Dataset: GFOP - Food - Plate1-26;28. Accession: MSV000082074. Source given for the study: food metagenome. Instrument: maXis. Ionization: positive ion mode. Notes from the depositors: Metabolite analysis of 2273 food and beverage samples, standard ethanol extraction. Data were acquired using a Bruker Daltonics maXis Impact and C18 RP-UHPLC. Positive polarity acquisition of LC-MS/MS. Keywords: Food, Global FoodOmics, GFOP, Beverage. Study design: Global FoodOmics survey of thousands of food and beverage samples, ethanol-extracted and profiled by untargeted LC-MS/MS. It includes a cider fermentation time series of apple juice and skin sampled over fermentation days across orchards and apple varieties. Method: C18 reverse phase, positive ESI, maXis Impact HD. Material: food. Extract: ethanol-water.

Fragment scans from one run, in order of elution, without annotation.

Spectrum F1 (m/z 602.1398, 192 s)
MAIN PEAKS at m/z 121.028 163.038 323.077 353.084 383.095 389.069 397.057 407.096 415.063 425.104 433.074 443.115 451.087 467.094 469.096 485.104 515.113 551.117 569.125 570.131 587.139 588.138.

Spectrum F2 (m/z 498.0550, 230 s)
OTHER PEAKS at m/z 302.984 324.019 326.031 359.008 360.015 378.024 396.030 419.029 495.279.
MAIN PEAKS at m/z 303.050 304.053 325.033 377.019 395.030.

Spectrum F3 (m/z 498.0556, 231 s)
OTHER PEAKS at m/z 137.062 199.021 301.042 304.011 305.056 326.038 340.989 359.004 378.019 392.987 396.029 397.028 419.036 453.204 495.153.
MAIN PEAKS at m/z 303.049 304.053 325.033 377.018 395.030.

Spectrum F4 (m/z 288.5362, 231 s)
MAIN PEAKS at m/z 153.018 183.029.

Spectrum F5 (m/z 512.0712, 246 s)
OTHER PEAKS at m/z 163.039 301.034 302.041 319.071 340.048 355.008 373.022 392.038 410.049 411.046 433.044 461.038 469.044.
MAIN PEAKS at m/z 317.065 318.068 339.048 391.034 409.045.

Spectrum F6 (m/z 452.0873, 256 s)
OTHER PEAKS at m/z 169.049 288.062 308.029 310.045 317.067 344.017 360.970 381.039.
MAIN PEAKS at m/z 287.056 309.037 325.005 343.013 361.023 362.025 379.035 380.038 450.239.

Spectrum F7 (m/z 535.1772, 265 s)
OTHER PEAKS at m/z 107.085 163.036 177.053 208.066 368.144 488.192.
MAIN PEAKS at m/z 175.038 207.063 367.137 373.148 487.189 535.179.

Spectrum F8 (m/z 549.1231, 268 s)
OTHER PEAKS at m/z 247.135 302.073 389.148 547.343.
MAIN PEAKS at m/z 287.125 288.129 301.070.

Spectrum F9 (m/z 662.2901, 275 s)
OTHER PEAKS at m/z 138.091 287.103 300.104 418.176 422.169 442.196 444.155 450.203 462.166 464.181 477.184 497.210 622.030 629.258 633.292 634.297 662.290.
MAIN PEAKS at m/z 299.103 476.182 494.192 495.195 496.206.

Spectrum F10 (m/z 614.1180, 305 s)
OTHER PEAKS at m/z 119.049 151.036 163.040 169.027 293.101 359.008 378.022 396.034 469.046 487.053 505.042 506.049 523.054 537.069 541.064.
MAIN PEAKS at m/z 147.044 148.048 303.049 315.084 325.031 377.019 395.028.

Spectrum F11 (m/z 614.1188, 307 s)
OTHER PEAKS at m/z 119.049 151.041 187.038 293.101 303.052 359.008.
MAIN PEAKS at m/z 147.043 148.048 315.084 325.034 377.017 395.029.

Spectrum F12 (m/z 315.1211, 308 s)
OTHER PEAKS at m/z 302.048.
MAIN PEAKS at m/z 105.034 149.059 150.063.
